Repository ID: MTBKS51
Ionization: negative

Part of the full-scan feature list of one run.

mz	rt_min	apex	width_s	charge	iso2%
100.932	3.53	4.1e0	4	-	-
358.016	3.54	1.1e1	6	-	-
178.981	3.54	1.0e1	3	-	-
265.073	3.55	1.2e1	3	-	-
547.148	3.55	7.1e0	4	-	-
152.898	3.55	7.1e0	7	-	-
118.989	3.56	7.6e0	4	-	-
104.924	3.57	4.1e0	6	-	-
455.089	3.58	2.2e1	9	-	-
134.982	3.59	1.1e1	3	-	-
448.058	3.60	1.8e1	5	-	-
337.102	3.60	1.5e1	4	-	-
396.136	3.60	9.1e0	3	-	-
190.929	3.60	8.1e0	4	-	-
565.027	3.60	4.1e0	2	-	-
206.965	3.61	7.2e0	5	-	-
162.982	3.62	1.4e1	2	-	-
103.924	3.62	1.1e1	3	-	-
525.095	3.62	3.0e0	5	-	-
102.947	3.63	2.4e1	11	-	-
115.920	3.64	8.1e0	3	-	-
753.227	3.65	7.1e0	3	-	-
151.036	3.65	3.0e0	4	-	-
118.987	3.66	8.5e0	5	-	-
178.979	3.67	9.1e0	8	-	-
151.036	3.67	3.0e0	4	-	-
147.891	3.68	6.1e0	5	-	-
101.939	3.68	6.1e0	6	-	-
551.165	3.68	4.1e0	4	-	-
581.155	3.69	1.2e1	5	-	-
173.865	3.69	6.9e0	4	-	-
162.917	3.69	4.6e0	4	-	-
232.041	3.70	1.2e1	5	-	-
785.148	3.70	7.1e0	4	-	-
265.068	3.70	2.0e1	3	-	-
134.981	3.71	1.0e1	6	-	-
164.048	3.71	5.1e0	5	-	-
217.857	3.72	5.4e0	6	-	-
117.932	3.72	4.1e0	9	-	-
146.935	3.73	1.3e1	6	-	-
1135.310	3.73	1.1e1	4	-	-
501.116	3.74	3.2e1	3	-	-
775.174	3.74	3.2e1	2	-	-
115.922	3.75	6.8e0	5	-	-
101.022	3.76	1.0e1	4	-	-
1153.248	3.76	8.1e0	5	-	-
547.137	3.77	7.1e0	4	-	-
134.862	3.78	4.1e0	4	-	-
375.137	3.80	3.5e1	4	-	-
134.869	3.80	5.1e0	3	-	-
584.194	3.81	1.8e1	3	-	-
466.079	3.81	2.7e1	2	-	-
183.012	3.82	1.7e1	12	-	-
113.021	3.83	7.1e0	5	-	-
863.130	3.84	3.2e1	3	-	-
225.062	3.84	2.8e1	3	-	-
823.148	3.84	2.6e1	4	-	-
969.055	3.84	2.1e1	5	-	-
165.044	3.84	1.3e1	3	-	-
278.078	3.84	7.1e0	3	-	-
266.078	3.85	3.4e1	3	-	-
509.969	3.85	3.4e1	6	-	-
277.069	3.85	3.0e1	7	-	-
809.166	3.85	2.7e1	3	-	-
922.110	3.85	1.9e1	3	-	-
296.093	3.85	1.2e1	5	-	-
525.000	3.85	1.1e1	3	-	-
572.994	3.85	1.0e1	4	-	-
1312.190	3.85	9.1e0	2	-	-
162.985	3.85	7.8e0	5	-	-
358.026	3.86	1.2e1	4	-	-
646.946	3.86	2.1e1	3	-	-
583.179	3.86	1.5e1	4	-	-
206.982	3.86	1.4e1	4	-	-
447.056	3.87	1.8e1	3	-	-
433.197	3.87	1.7e1	3	-	-
477.186	3.88	3.1e1	2	-	-
103.920	3.88	8.1e0	5	-	-
102.946	3.89	1.7e1	9	-	-
609.158	3.89	1.3e1	7	-	-
178.976	3.90	6.1e0	5	-	-
498.079	3.92	2.3e1	4	-	-
491.046	3.92	1.2e1	3	-	-
878.181	3.92	1.0e1	3	-	-
115.919	3.92	9.6e0	3	-	-
946.191	3.92	6.1e0	3	-	-
1000.183	3.93	3.4e1	4	-	-
953.109	3.93	2.5e1	5	-	-
993.075	3.93	2.2e1	4	-	-
311.923	3.93	1.8e1	2	-	-
661.114	3.93	1.6e1	4	-	-
784.140	3.93	1.2e1	7	-	-
652.107	3.94	1.3e1	4	-	-
507.121	3.95	3.3e1	3	-	-
677.132	3.95	8.1e0	5	-	-
427.092	3.98	3.2e1	4	-	-
607.161	3.98	2.1e1	3	-	-
121.030	3.98	1.1e1	3	-	-
755.186	3.98	1.1e1	4	-	-
206.965	3.98	9.1e0	2	-	-
